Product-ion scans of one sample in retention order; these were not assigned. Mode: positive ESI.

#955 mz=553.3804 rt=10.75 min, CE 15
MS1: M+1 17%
132.9891=24 208.0368=7 216.8377=9 277.0871=8 283.2643=34 352.8068=7 360.6538=9 384.2589=10 456.3372=10 492.6721=12 505.3390=28 544.7538=9 545.3876=8 553.3762=100

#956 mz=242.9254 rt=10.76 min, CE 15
118.9779=48 120.0535=48 124.0872=81 135.0901=50 136.0765=100 147.0914=38 150.0992=38 157.1034=48 160.0842=98 185.0747=35 187.1266=38 206.1500=81 213.0833=40 214.1207=77

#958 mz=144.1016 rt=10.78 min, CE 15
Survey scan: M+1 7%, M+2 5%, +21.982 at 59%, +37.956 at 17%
101.1102=46 103.9565=55 104.0520=74 115.0512=39 119.0284=47 127.0452=45 130.0651=50 135.0214=39 140.9897=39 142.1868=82 144.0999=100

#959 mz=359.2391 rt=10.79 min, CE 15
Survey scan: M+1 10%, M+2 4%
150.0157=9 231.1066=4 241.1749=5 262.2806=5 264.1346=4 279.1873=5 279.9043=3 293.3336=4 316.7493=5 319.7431=4 334.6848=4 347.9805=5 357.3327=3 359.2397=100

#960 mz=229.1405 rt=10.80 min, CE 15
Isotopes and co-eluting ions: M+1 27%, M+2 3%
118.0671=94 120.0427=31 121.0489=49 129.1518=75 131.0704=33 144.0783=65 157.0864=39 173.0915=33 173.1882=49 174.1281=47 176.1026=100 184.0836=33 187.1266=39 216.0735=39

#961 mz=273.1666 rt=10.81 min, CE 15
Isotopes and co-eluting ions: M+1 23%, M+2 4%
109.0742=100 132.0804=43 145.0640=62 164.0853=54 173.1168=92 176.0933=38 203.0748=41 230.0924=49 232.1945=54 249.1238=41

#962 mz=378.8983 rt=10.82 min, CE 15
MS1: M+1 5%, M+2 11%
159.0653=83 184.8554=52 184.8844=50 186.9176=40 194.9978=38 207.1020=70 242.8441=40 281.1594=100 338.3209=73 340.1525=77

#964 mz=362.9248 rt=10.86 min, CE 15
104.0521=74 133.0204=88 158.9650=47 163.1292=79 210.9367=50 234.0928=88 262.8653=100 281.1250=65 325.1514=44

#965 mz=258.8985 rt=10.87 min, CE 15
109.1027=72 120.0823=62 123.0802=81 133.0997=44 156.0835=100 176.1149=72 188.1196=47 192.0670=66 201.0979=59 235.1278=50 246.1248=72

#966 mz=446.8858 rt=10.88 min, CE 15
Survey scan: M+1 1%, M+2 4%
106.9503=53 135.0948=29 158.9661=33 184.8877=74 254.9256=26 270.0681=34 270.8657=33 311.1198=26 411.1897=100

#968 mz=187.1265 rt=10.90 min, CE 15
116.0380=43 117.0287=100 146.0848=40 147.0779=43 149.0783=83 171.0677=60

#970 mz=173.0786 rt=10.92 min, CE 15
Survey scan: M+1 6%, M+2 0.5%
113.9137=67 118.0581=58 118.1051=80 123.1056=75 124.8802=58 127.9790=67 130.0285=58 135.0298=75 140.0529=94 143.8598=78 148.1395=100 158.0944=79 163.8066=72 168.0283=78

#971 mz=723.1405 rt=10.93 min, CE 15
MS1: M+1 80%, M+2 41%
159.9737=71 179.8503=56 212.0444=56 259.8849=88 347.0127=56 372.9987=58 381.1409=60 419.0815=71 431.6680=85 452.8279=77 612.9571=69 659.0663=65 699.0760=100 719.8605=65

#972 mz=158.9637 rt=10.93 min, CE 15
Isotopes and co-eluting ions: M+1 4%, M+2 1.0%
120.0631=100 122.5630=78

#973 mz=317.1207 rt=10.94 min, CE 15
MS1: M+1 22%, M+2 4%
150.1004=100 163.1029=47 178.0815=55 179.1519=47 199.1688=58 223.0222=37 248.1624=53 266.8141=63 270.2758=39 274.0948=47 317.1226=97

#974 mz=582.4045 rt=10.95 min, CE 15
106.9512=12 158.9669=13 174.9395=11 176.9341=6 183.1029=13 201.0236=5 202.9307=5 269.1099=5 306.2330=5 472.0785=6 540.9478=7 579.7684=9 580.4237=7 582.3982=100

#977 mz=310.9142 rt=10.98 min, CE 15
126.0719=33 141.8901=51 142.1102=33 150.1039=56 159.1015=60 171.0895=100 188.1416=42 213.1101=100 214.8279=53 289.9720=47 295.1349=35

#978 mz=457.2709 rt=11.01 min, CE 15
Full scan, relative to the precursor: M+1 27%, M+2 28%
184.8882=92 185.8879=100 260.8585=60 264.9278=92 279.1527=80 317.0704=88 388.1896=60 422.8262=72 457.2655=60

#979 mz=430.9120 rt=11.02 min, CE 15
158.9644=79 193.0780=32 284.2583=23 284.2662=46 311.2947=100 312.3032=29 313.2003=27 313.2998=79 377.1401=27 384.1670=35 429.3232=29

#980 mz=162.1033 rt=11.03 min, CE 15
104.0463=41 107.0483=30 120.0826=29 123.0914=35 131.0720=33 132.0813=48 134.0710=29 136.0873=29 146.0723=59 146.0965=42 147.0542=30 149.0893=66 150.0243=32 162.1004=100

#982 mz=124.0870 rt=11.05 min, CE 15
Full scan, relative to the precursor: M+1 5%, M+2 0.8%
103.1195=42 116.0422=17 119.0908=33 122.1640=13 124.0837=100 124.0882=30

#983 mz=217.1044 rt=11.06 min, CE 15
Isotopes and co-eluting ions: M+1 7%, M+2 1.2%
133.0780=43 145.0653=68 148.0898=100 150.0702=88 151.1266=35 154.0638=55 164.0839=36 173.1086=61 176.0971=79 177.1248=36 187.1147=50 188.1180=73 202.0995=34 205.8238=55

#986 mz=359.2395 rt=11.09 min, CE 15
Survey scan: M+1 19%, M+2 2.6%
146.0966=10 151.0997=7 191.1059=8 232.8097=5 241.0460=4 268.3001=9 349.8201=7 359.2402=100

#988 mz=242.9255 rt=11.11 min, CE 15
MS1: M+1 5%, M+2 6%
105.9511=57 123.9948=81 125.9774=53 134.0969=71 173.8538=69 174.1033=52 174.9132=71 186.1050=100 188.0913=59 199.8120=64 203.1506=55 213.2729=67 214.1463=50 230.7854=90

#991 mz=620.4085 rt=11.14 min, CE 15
170.9643=9 189.0496=16 190.0048=33 218.9665=9 235.9737=11 385.7946=9 422.7523=14 443.0826=10 478.7946=13 492.8648=9 556.2162=21 576.2609=12 595.0034=25 620.4037=100

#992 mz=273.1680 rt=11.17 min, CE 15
106.0909=13 120.0795=22 130.0755=13 137.0348=30 145.0723=11 148.0861=22 148.1110=14 180.0788=15 187.1200=13 190.1116=15 191.0763=17 194.0941=11 222.8750=13 273.1688=100

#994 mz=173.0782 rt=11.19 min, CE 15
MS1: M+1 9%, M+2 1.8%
104.0498=54 110.9733=69 115.9847=42 119.0612=42 128.0693=58 128.1721=52 138.0297=42 143.0718=65 149.0840=40 150.1308=65 159.1064=48 159.9414=60 160.0911=100 163.2076=42

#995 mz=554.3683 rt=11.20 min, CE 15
132.9875=30 209.1320=27 227.9558=30 283.2591=30 339.3760=29 368.4564=26 395.0053=30 417.9642=32 467.8940=43 492.7537=34 502.9041=25 507.2529=28 526.9284=39 554.3719=100

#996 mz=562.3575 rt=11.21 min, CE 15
158.1352=37 192.9657=32 261.8596=100 285.9021=28 293.8423=49 295.0880=29 296.9157=32 374.1179=28 434.8647=32 469.0789=35 475.2002=49 490.3553=32 495.2946=28 562.3534=32

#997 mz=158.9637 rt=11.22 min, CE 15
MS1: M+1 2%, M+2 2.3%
116.0618=63 118.0647=100 130.0654=63 143.0718=75

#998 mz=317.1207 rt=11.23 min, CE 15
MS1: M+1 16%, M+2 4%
125.0849=30 137.0649=74 184.8866=26 197.0852=60 202.1595=58 202.8854=30 235.1808=47 260.0803=62 265.9297=32 272.9458=28 314.8638=36 317.1190=100

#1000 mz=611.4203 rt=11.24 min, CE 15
149.0503=14 187.1239=18 197.2078=16 210.8652=20 237.9944=16 247.1958=15 318.8736=15 340.0972=14 396.8785=23 448.9829=14 493.8977=19 501.8921=16 548.9180=22 611.4218=100

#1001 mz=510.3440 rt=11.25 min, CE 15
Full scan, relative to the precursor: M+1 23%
102.1280=58 103.9480=49 143.8126=75 185.0130=49 198.2504=66 232.8097=55 286.0525=57 294.1954=45 315.0811=66 419.7737=100 453.8542=55 454.2404=45 469.4632=81 510.3450=66

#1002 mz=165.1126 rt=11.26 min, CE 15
107.0616=42 111.0938=34 124.0884=37 132.0802=22 147.0915=27 148.0853=100 150.0216=30 151.0245=32

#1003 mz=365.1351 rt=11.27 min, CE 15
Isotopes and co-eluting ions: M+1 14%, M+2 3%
120.0301=41 128.9329=31 197.1125=49 224.1301=69 249.1031=37 322.2478=53 324.3225=37 365.1379=100

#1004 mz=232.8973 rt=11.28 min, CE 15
107.0500=33 108.0690=42 120.0835=42 122.1024=43 132.0676=100 146.0962=88 151.0623=73 163.1355=33 174.1340=35 192.1270=38 195.1167=60 201.0985=42 205.1213=46 218.1512=40

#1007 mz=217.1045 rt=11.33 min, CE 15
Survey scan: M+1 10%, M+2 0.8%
115.0586=48 118.0674=50 128.0629=90 132.0543=41 142.0647=50 149.0731=52 150.0794=54 156.0683=94 158.0749=100 158.0942=71 176.0978=57 176.1052=73 203.0819=50 217.1044=44

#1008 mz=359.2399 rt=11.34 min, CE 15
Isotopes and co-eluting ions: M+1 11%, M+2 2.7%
116.0737=5 135.1030=7 139.9121=3 150.1075=5 201.1051=10 215.1101=6 224.0321=4 233.0569=4 233.1543=5 268.2934=6 281.2132=4 303.0387=4 328.9573=5 359.2384=100

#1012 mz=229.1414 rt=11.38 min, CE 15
102.8516=52 106.0929=57 107.1084=60 107.1151=57 120.0200=67 124.9666=80 134.0964=65 146.8243=50 155.0757=87 155.9028=59 165.8765=52 184.0899=61 185.1113=61 229.1431=100

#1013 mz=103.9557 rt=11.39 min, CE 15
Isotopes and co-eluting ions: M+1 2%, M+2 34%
101.0423=100

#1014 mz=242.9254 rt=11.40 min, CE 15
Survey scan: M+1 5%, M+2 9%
129.0681=59 146.0703=82 158.8848=44 161.1092=76 171.0905=56 186.0700=65 191.1308=100 197.0952=62 226.0862=59 228.1364=59 233.1644=44

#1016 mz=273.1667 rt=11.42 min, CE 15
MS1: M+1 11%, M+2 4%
115.0523=90 120.0801=37 136.0914=33 149.1079=86 186.1118=41 194.9945=35 200.1246=62 202.0713=33 213.1212=79 216.1546=33 217.1484=48 231.0894=55 273.1634=100 273.1689=97

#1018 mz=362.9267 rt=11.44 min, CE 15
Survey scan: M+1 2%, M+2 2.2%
112.9128=52 123.9937=41 159.0667=100 225.2291=46 229.2846=59 251.0728=43 258.1217=43 261.9945=52 275.8748=51 302.2647=43 303.7458=51 307.2576=52 328.1807=56 347.3281=43

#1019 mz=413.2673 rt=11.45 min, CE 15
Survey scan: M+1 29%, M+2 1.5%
125.0887=31 234.1773=45 236.8363=100 240.1871=57 243.0192=52 258.2616=29 296.7339=42 302.3692=34 357.1402=33 357.1707=55 367.1277=45 403.8507=43 408.0380=49 408.6523=43

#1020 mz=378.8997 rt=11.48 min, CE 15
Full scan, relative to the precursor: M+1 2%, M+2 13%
171.1045=38 184.8888=21 270.0767=23 280.0447=100 294.1786=36 342.2865=41

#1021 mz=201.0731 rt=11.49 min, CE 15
116.0484=61 119.0595=50 128.0594=95 145.0741=53 146.0722=81 146.0940=100 148.0590=42 156.0562=95 174.1053=53 182.1200=44

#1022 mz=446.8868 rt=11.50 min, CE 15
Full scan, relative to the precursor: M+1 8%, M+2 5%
106.9497=100 108.9472=64 153.0187=64 174.9398=84 174.9452=42 178.9721=67 184.8898=47 190.7694=47 223.1006=67 235.0475=94 293.2232=53 381.1644=56

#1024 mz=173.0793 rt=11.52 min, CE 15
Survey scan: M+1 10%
101.0377=40 107.9264=35 110.9994=35 115.8930=34 118.8350=49 119.1193=100 139.8643=38 143.9196=31 144.0801=32 150.9951=38 158.0941=35 162.8003=34 163.1628=34 165.8483=31

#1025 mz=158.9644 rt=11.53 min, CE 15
105.8793=47 117.0456=49 118.0528=57 118.0648=49 122.0720=43 145.0761=79 146.1713=34 147.1022=63 147.1075=100

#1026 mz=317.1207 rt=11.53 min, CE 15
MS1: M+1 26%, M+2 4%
114.9849=13 125.9520=13 142.8680=27 172.0535=12 174.1252=13 188.1133=11 241.1929=21 250.0010=15 298.2089=10 317.1199=100

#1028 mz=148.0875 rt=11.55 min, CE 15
108.0695=69 108.0834=100 109.0795=44 121.0751=47 123.0936=78 132.0802=78 133.0909=78 136.0771=62 148.0873=97

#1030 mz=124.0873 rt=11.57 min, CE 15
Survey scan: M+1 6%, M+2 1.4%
108.0787=62 109.0039=25 109.0183=40 111.0541=25 113.9443=30 114.0047=32 114.9909=27 115.0836=25 118.9163=44 122.0847=25 124.0861=100 124.0907=63

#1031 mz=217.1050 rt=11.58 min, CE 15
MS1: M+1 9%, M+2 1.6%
109.0784=41 115.9795=54 134.0976=78 135.1034=41 149.1210=70 159.0919=91 162.1076=70 163.0339=46 173.0812=39 176.1171=100 178.1164=41 211.1443=63 217.1016=52 217.1082=39

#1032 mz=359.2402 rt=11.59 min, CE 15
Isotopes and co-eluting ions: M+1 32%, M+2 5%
119.0879=9 161.1091=7 200.0518=10 218.0548=6 224.1398=6 275.8281=7 288.1830=7 302.1154=8 313.1903=5 359.2393=100

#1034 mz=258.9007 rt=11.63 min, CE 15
101.9857=41 109.0770=65 130.0650=76 132.0834=62 136.0878=47 138.1018=62 151.1240=59 163.1042=50 175.0972=41 190.1089=53 214.0953=100 218.1193=47 242.1842=53

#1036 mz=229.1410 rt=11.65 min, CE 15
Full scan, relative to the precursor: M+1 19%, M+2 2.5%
115.9897=63 119.0598=72 133.0760=66 146.1679=65 162.0943=80 171.7886=76 189.8753=66 196.0931=71 212.1046=98 213.1100=80 218.8933=76 219.0248=63 225.1225=80 229.1376=100

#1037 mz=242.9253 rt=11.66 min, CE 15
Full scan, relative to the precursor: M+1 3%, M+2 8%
124.0863=71 130.0650=57 131.0759=59 134.0736=37 148.0850=100 171.1021=49 173.0801=43 176.8600=41 179.1954=63 180.7834=43 188.9423=41 201.1035=51 202.1376=69 206.9512=80

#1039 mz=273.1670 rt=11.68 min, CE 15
124.0893=40 129.0694=50 202.1541=36 225.0668=36 228.1515=40 230.1004=45 240.0834=50 265.2874=36 273.1660=100

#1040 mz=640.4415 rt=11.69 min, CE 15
106.9502=41 216.8414=19 216.9250=16 230.2805=21 289.1960=35 352.0121=20 463.3998=17 578.8611=20 603.8481=27 610.0148=25 610.3464=22 614.9687=14 620.3152=31 640.4402=100

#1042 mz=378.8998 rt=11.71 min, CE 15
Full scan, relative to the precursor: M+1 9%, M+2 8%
132.9588=67 190.9791=55 211.2151=67 216.0307=91 238.9013=60 262.9354=49 265.8821=54 272.9930=54 286.9876=51 326.3687=48 336.7798=100 350.8936=55 362.3712=67 370.0828=76

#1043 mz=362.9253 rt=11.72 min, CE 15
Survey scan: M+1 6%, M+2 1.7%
140.0467=37 147.9347=83 177.0548=27 184.0743=40 226.0039=35 227.9687=52 245.9927=37 261.2836=37 265.1421=29 304.1738=29 320.2168=100 323.1881=42 357.1391=52 360.1946=29

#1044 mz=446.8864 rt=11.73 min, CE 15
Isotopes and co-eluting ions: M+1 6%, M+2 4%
106.9504=62 122.9661=43 145.0209=60 174.9396=100 184.8882=49 185.8907=62 187.8547=43 220.8375=65 226.1856=73 247.8837=89 262.2174=51 282.9302=43 304.2201=54 407.1992=65

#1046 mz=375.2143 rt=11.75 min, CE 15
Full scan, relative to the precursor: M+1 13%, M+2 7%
106.9489=43 118.0654=25 125.0959=25 184.9491=48 214.9600=68 235.1412=52 235.1776=70 254.1442=38 277.1194=27 375.2146=100

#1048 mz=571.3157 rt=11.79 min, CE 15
216.9183=100 226.9484=61 232.8110=71 249.2115=52 285.2717=52 302.7882=48 310.8279=65 331.1691=52 344.8453=48 421.7099=45 501.2802=90

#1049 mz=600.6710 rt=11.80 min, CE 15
123.9393=14 124.9234=15 190.0465=23 214.0892=24 231.0800=16 234.9821=21 242.9237=14 311.9299=15 374.2273=28 397.0245=16 433.4665=14 449.1640=14 485.7917=21 571.3126=100

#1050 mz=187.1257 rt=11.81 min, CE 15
119.0604=30 121.0757=48 132.0584=41 146.0973=91 148.0849=79 148.0896=13 161.0929=100 170.0591=37 170.0775=41 170.0950=41 174.1021=50 174.1309=67

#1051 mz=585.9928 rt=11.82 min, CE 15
112.8941=41 128.9507=70 198.8661=51 305.9192=73 316.7549=100 362.1834=54 365.1864=49 384.7551=57 384.9653=41 445.3176=97 460.1616=41 466.2882=46 531.1042=38

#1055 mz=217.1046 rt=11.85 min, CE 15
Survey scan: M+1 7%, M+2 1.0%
108.0830=78 120.0797=34 131.0487=57 137.0810=55 142.0539=34 147.0900=37 148.1152=100 160.0862=67 161.1088=46 162.1043=87 173.0833=37 175.0833=37 186.1039=69 201.1318=57

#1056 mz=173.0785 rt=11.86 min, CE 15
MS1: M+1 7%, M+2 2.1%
130.0672=100 130.1181=38 132.0816=50 144.0751=27 144.0799=45 154.0475=57 156.0557=52 158.0802=58

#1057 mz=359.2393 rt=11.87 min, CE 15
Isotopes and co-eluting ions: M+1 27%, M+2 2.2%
120.0866=8 132.1007=5 155.8822=4 157.9578=4 251.1283=8 306.0804=6 313.2058=5 314.3720=8 318.6872=7 334.9382=4 359.2391=100

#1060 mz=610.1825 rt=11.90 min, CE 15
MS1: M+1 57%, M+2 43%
147.0660=21 221.0838=59 250.9719=11 266.9997=92 267.9989=17 268.9969=10 281.0494=65 282.0523=12 326.9660=16 355.0690=100 356.0725=34 357.0664=16 400.9814=23 400.9900=11

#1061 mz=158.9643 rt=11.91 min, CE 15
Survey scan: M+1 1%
115.0518=71 115.9534=100 130.1047=29 133.0797=26 143.0743=31 144.0751=34 144.0795=26 146.0858=33 147.0780=64 147.0913=45 157.0895=38

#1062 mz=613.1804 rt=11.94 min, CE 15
122.9230=33 147.0668=47 149.0451=39 266.9989=61 267.9982=43 268.9977=78 281.0511=80 282.0547=38 345.0258=38 356.0697=34 357.0710=100 358.0661=39 359.0627=41 581.3318=37

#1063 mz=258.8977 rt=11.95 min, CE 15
109.0741=62 120.0786=45 122.0830=50 132.0656=43 145.0758=40 147.1045=52 158.0956=50 173.1202=42 184.0924=44 201.1369=100

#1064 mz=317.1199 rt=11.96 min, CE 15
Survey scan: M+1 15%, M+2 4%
121.9132=34 130.9675=25 132.9685=20 174.1295=20 179.1559=27 188.0785=21 188.1085=19 196.9293=52 200.1256=26 202.1601=100 277.1314=26 317.1174=41

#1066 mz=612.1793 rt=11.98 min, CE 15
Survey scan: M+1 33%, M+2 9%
221.0846=52 222.0870=28 225.1639=30 266.9990=100 268.9983=38 281.0511=48 313.0617=40 355.0693=48 356.0725=89 357.0621=28 357.0680=43 535.2364=27 574.1307=28 590.6268=29

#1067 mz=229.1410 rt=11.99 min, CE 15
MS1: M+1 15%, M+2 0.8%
118.0603=36 135.0820=36 137.1135=42 149.0822=100 149.0939=38 151.0411=28 158.0627=30 161.0738=30 171.0905=28 174.1743=40 176.0866=36 179.8884=28 214.1239=45 215.1203=29

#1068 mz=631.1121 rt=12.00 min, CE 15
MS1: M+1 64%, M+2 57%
106.9539=26 108.8938=21 140.0669=18 144.0781=28 362.7078=17 369.1798=20 422.1967=17 499.2905=16 514.4397=20 560.2170=16 600.5839=18 607.0537=25 627.0119=25 631.1146=100

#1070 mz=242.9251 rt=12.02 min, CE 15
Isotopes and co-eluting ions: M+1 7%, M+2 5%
124.0858=100 132.1046=39 133.0744=29 157.0890=33 167.0488=39 183.0817=43 183.1035=55 186.1281=68 210.0943=43 216.1156=66 230.1233=39 240.0018=39

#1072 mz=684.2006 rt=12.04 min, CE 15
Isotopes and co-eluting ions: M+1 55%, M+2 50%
149.0433=34 207.0325=69 208.0372=30 221.0817=32 281.0487=63 324.9890=27 341.0151=100 341.0240=26 342.0145=35 347.6680=31 355.0671=48 363.8618=26 429.0853=74 564.7993=27

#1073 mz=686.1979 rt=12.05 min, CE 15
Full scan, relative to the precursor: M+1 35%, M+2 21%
208.0285=49 209.0291=62 221.0853=60 302.6827=52 341.0146=66 342.0168=100 343.0125=59 343.0193=74 344.0215=51 345.0157=49 355.0712=71 429.0983=57 430.0855=69 495.0166=58

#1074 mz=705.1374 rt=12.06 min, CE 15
119.0867=13 156.0112=12 170.1574=12 274.3222=11 408.9960=15 424.2405=12 486.2159=12 509.7759=11 521.3746=11 622.6716=12 656.0958=25 667.2820=11 674.0353=21 705.1300=100

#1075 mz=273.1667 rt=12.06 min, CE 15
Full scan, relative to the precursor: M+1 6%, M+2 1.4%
117.0726=17 130.0639=17 136.0885=29 164.1440=27 174.1281=52 186.1282=23 187.1056=18 207.9912=14 214.1302=33 214.1591=17 220.1428=19 233.0983=15 240.1204=43 273.1651=100

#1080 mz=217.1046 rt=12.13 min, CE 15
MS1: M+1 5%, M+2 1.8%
118.0682=45 161.0862=61 177.1274=97 187.0727=77 188.2434=84 202.1001=100 217.1064=84

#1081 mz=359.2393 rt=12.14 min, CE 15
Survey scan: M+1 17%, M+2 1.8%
145.0337=4 165.0115=6 214.1314=6 245.1204=5 268.3036=6 278.1618=8 279.7408=3 280.1784=3 303.0573=9 313.1981=5 318.1024=4 359.2410=100

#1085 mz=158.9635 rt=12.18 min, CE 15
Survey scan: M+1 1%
122.0718=100 122.0853=52 123.1617=89 136.0851=39 144.0702=52 146.0696=33 146.0816=37 157.0869=43

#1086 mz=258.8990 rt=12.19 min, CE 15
124.0859=54 125.0812=70 132.0685=59 132.0782=50 162.1273=61 163.0874=36 202.1301=48 202.1590=68 204.1035=45 213.1364=100 215.1312=43 218.1208=38 240.1254=41 251.0521=50

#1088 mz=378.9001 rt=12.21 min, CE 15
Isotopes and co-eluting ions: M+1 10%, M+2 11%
104.9895=34 184.8887=100 245.0772=34 297.1812=41 320.1795=66 326.2446=52

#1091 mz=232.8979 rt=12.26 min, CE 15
117.0555=27 117.0595=76 135.1093=77 146.0988=83 190.1556=100 191.0820=63 191.1297=67

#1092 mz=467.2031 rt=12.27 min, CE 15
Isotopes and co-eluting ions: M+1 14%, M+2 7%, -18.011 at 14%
128.9553=33 140.0666=49 145.0678=28 198.9633=17 218.0830=17 234.1019=18 310.6723=23 311.0945=33 333.0876=26 355.0784=100 356.0809=17 399.1743=20 449.3585=19 467.2054=69

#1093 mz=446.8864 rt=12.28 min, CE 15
106.9523=52 122.9643=100 177.0493=45 190.1267=50 312.9088=55 314.1064=47 336.9017=37 399.1646=50

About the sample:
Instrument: Waters SYNAPT G2-S
